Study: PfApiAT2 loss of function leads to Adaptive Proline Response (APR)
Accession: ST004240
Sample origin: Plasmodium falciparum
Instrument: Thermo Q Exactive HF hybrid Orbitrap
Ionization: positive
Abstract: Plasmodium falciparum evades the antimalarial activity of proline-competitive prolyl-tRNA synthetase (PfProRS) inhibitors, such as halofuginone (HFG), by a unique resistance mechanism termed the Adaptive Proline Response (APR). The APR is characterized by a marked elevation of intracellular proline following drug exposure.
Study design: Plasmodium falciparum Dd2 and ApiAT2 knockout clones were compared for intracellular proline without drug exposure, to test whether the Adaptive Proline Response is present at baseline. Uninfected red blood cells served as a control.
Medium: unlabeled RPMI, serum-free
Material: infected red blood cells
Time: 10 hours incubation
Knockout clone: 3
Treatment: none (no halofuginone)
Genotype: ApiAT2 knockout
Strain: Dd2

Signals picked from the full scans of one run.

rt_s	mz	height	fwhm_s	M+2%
943	125.986	1.1e6	98	-
943	129.139	8.1e5	3	-
943	186.213	5.1e5	5	-
943	72.081	2.6e5	1	-
943	187.218	2.3e5	3	-
944	721.285	2.2e5	2	-
945	757.300	2.6e5	2	-
945	72.081	2.8e5	3	-
945	141.958	1.5e6	2	-
946	124.087	2.5e5	2	-
947	186.213	5.1e5	13	-
947	186.214	5.2e5	3	-
947	83.060	3.1e5	72	-
948	141.958	1.3e6	1	-
948	129.139	7.7e5	1	-
948	797.106	3.6e5	2	-
948	215.089	2.6e5	6	-
948	72.081	2.6e5	1	-
948	757.247	2.1e5	2	-
949	124.087	3.0e5	3	-
949	797.211	2.2e5	5	-
949	141.958	1.3e6	2	-
949	187.218	2.4e5	5	-
950	796.999	3.1e5	1	-
950	125.986	8.4e5	5	-
951	129.139	7.8e5	2	-
951	797.106	2.4e5	3	-
952	215.089	2.6e5	2	-
952	757.198	3.0e5	2	-
952	72.081	2.7e5	5	-
952	721.191	2.1e5	4	-
953	129.139	8.4e5	2	-
953	186.213	5.1e5	8	-
954	797.158	2.6e5	2	-
954	72.081	2.7e5	3	-
954	187.218	2.5e5	7	-
955	757.350	3.1e5	1	-
956	125.986	8.5e5	7	-
957	797.001	2.8e5	2	-
958	757.349	2.2e5	2	-
